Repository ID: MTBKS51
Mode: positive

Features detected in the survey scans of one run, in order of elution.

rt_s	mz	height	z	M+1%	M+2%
989	766.502	5.2e1	-	-	-
989	406.340	4.3e1	-	-	-
989	382.332	3.9e1	-	-	-
989	385.287	3.6e1	-	-	-
989	598.512	1.4e2	-	-	-
989	557.450	1.2e2	-	-	-
989	530.453	1.2e2	-	-	-
989	545.470	1.1e2	-	-	-
989	692.652	1.0e2	-	-	-
989	443.330	8.2e1	-	-	-
989	446.347	7.5e1	-	-	-
989	411.355	7.2e1	-	-	-
989	721.471	7.1e1	-	-	-
989	663.646	7.0e1	-	-	-
989	527.524	6.8e1	-	-	-
989	751.515	6.8e1	-	-	-
989	718.703	5.1e1	-	-	-
989	497.376	4.8e1	-	-	-
989	432.348	3.5e1	-	-	-
990	542.427	1.5e2	-	-	-
990	531.438	1.4e2	-	-	-
990	547.480	1.3e2	-	-	-
990	487.371	1.2e2	-	-	-
990	714.559	1.2e2	-	-	-
990	481.438	1.1e2	-	-	-
990	470.458	9.5e1	-	-	-
990	497.474	9.3e1	-	-	-
990	394.335	8.1e1	-	-	-
990	725.601	5.5e1	-	-	-
990	469.288	5.0e1	-	-	-
990	730.700	3.9e1	-	-	-
990	587.491	1.4e2	-	-	-
990	455.398	1.2e2	-	-	-
990	583.584	9.9e1	-	-	-
990	425.369	9.5e1	-	-	-
990	499.393	8.8e1	-	-	-
990	513.405	8.7e1	-	-	-
990	513.511	7.5e1	-	-	-
990	696.607	7.4e1	-	-	-
990	142.100	3.7e1	-	-	-
991	705.501	1.5e2	1	52	-
991	638.636	1.3e2	1	47	-
991	623.603	1.1e2	-	-	-
991	422.363	8.0e1	-	-	-
991	541.540	7.7e1	-	-	-
991	669.554	7.1e1	-	-	-
991	924.243	5.9e1	-	-	-
991	184.989	5.7e1	-	-	-
991	483.364	5.4e1	-	-	-
991	691.665	5.4e1	-	-	-
991	528.534	4.9e1	-	-	-
991	352.295	4.8e1	-	-	-
991	472.360	3.9e1	-	-	-
991	504.442	1.5e2	-	-	-
991	521.465	1.3e2	-	-	-
991	529.415	1.3e2	-	-	-
991	517.427	1.3e2	-	-	-
991	631.581	9.1e1	-	-	-
991	662.472	7.7e1	-	-	-
991	644.472	6.4e1	-	-	-
991	433.346	5.8e1	-	-	-
991	539.408	3.8e1	-	-	-
992	621.594	1.4e2	-	-	-
992	543.436	1.1e2	-	-	-
992	735.434	1.1e2	-	-	-
992	925.248	5.6e1	1	82	-
992	542.552	5.4e1	-	-	-
992	677.452	5.4e1	-	-	-
992	716.692	4.6e1	-	-	-
992	736.455	4.6e1	-	-	-
992	489.371	1.5e2	-	-	-
992	658.497	1.3e2	-	-	-
992	600.532	1.3e2	-	-	-
992	465.393	1.1e2	-	-	-
992	498.394	1.1e2	-	-	-
992	649.614	1.1e2	-	-	-
992	688.639	9.8e1	-	-	-
992	686.634	9.3e1	-	-	-
992	502.420	8.4e1	-	-	-
992	367.302	7.6e1	-	-	-
992	711.586	5.2e1	-	-	-
992	782.661	4.1e1	-	-	-
993	601.500	1.5e2	-	-	-
993	391.285	1.3e2	-	-	-
993	490.419	1.2e2	-	-	-
993	671.567	1.1e2	-	-	-
993	459.350	1.1e2	-	-	-
993	513.404	1.0e2	-	-	-
993	527.414	9.9e1	-	-	-
993	663.624	9.3e1	-	-	-
993	273.166	7.9e1	-	-	-
993	460.370	7.0e1	-	-	-
993	500.410	7.0e1	-	-	-
993	729.589	6.0e1	-	-	-
993	456.444	5.6e1	-	-	-
993	816.616	3.8e1	-	-	-
993	558.481	1.5e2	-	-	-
993	652.618	1.4e2	-	-	-
993	411.351	7.6e1	-	-	-
993	554.429	5.9e1	-	-	-
993	618.439	5.4e1	-	-	-
993	291.250	5.1e1	-	-	-
993	637.496	4.3e1	-	-	-
993	102.074	3.6e1	-	-	-
994	702.520	1.4e2	-	-	-
994	626.183	8.3e1	-	-	-
994	541.433	8.1e1	-	-	-
994	689.656	4.8e1	-	-	-
994	444.332	4.2e1	-	-	-
994	413.371	3.7e1	-	-	-
994	617.460	1.5e2	-	-	-
994	628.558	1.4e2	-	-	-
994	676.641	1.2e2	-	-	-
994	545.458	1.1e2	-	-	-
994	477.404	1.0e2	-	-	-
994	597.594	7.8e1	-	-	-
994	575.408	7.1e1	-	-	-
994	483.456	7.0e1	-	-	-
994	469.365	6.9e1	-	-	-
994	705.674	5.6e1	-	-	-
994	432.358	3.3e1	-	-	-
995	571.457	1.5e2	-	-	-
995	394.338	6.7e1	-	-	-
995	665.637	6.7e1	-	-	-
995	684.183	6.4e1	-	-	-
995	645.483	5.8e1	-	-	-
995	217.106	5.7e1	-	-	-
995	654.192	5.3e1	-	-	-
995	627.521	9.1e1	-	-	-
995	583.476	7.8e1	-	-	-
995	661.632	6.2e1	-	-	-
995	709.199	6.1e1	-	-	-
995	381.317	5.7e1	-	-	-
995	674.484	5.0e1	-	-	-
995	403.299	4.9e1	-	-	-
996	625.186	1.2e2	-	-	-
996	688.646	1.0e2	-	-	-
996	596.496	8.7e1	-	-	-
996	514.418	7.4e1	-	-	-
996	421.345	6.7e1	-	-	-
996	725.601	5.3e1	-	-	-
996	427.387	4.9e1	-	-	-
996	368.308	4.8e1	-	-	-
996	349.288	4.3e1	-	-	-
996	424.361	1.5e2	-	-	-
996	582.472	1.2e2	-	-	-
996	467.416	1.1e2	-	-	-
996	654.570	9.4e1	-	-	-
996	473.364	9.3e1	-	-	-
996	489.407	8.9e1	-	-	-
996	474.383	8.4e1	-	-	-
996	556.566	8.2e1	-	-	-
996	597.482	7.9e1	-	-	-
996	649.625	7.8e1	-	-	-
996	704.684	7.4e1	-	-	-
996	514.521	5.4e1	-	-	-
996	472.382	5.2e1	-	-	-
996	627.187	4.6e1	-	-	-
997	495.450	1.2e2	-	-	-
997	555.555	9.1e1	-	-	-
997	469.440	7.4e1	-	-	-
997	528.535	5.4e1	-	-	-
997	458.358	5.3e1	-	-	-
997	336.285	4.3e1	-	-	-
997	837.584	3.8e1	-	-	-
997	195.123	3.1e1	-	-	-
997	571.467	1.4e2	-	-	-
997	477.396	1.0e2	-	-	-
997	643.562	9.2e1	-	-	-
997	730.691	6.9e1	-	-	-
997	788.290	5.3e1	-	-	-
997	402.283	5.2e1	-	-	-
998	463.387	1.2e2	-	-	-
998	486.383	9.8e1	-	-	-
998	488.401	9.4e1	-	-	-
998	647.606	8.8e1	-	-	-
998	703.669	5.6e1	-	-	-
998	428.410	5.1e1	-	-	-
998	395.333	4.6e1	-	-	-
998	338.332	4.3e1	-	-	-
998	610.607	1.4e2	-	-	-
998	504.438	1.3e2	-	-	-
998	502.417	1.1e2	-	-	-
998	661.623	7.4e1	-	-	-
998	637.628	7.3e1	-	-	-
998	710.633	5.9e1	-	-	-
998	749.535	5.7e1	-	-	-
999	553.532	1.5e2	-	-	-
999	531.425	1.4e2	-	-	-
999	542.436	1.4e2	-	-	-
999	450.393	1.3e2	-	-	-
999	621.593	1.3e2	-	-	-
999	500.397	6.7e1	-	-	-
1000	539.515	1.5e2	-	-	-
1000	642.567	1.5e2	-	-	-
1000	523.493	1.3e2	-	-	-
1000	429.234	1.2e2	-	-	-
1000	437.370	1.0e2	-	-	-
1000	515.413	1.0e2	-	-	-
1000	471.355	6.3e1	-	-	-
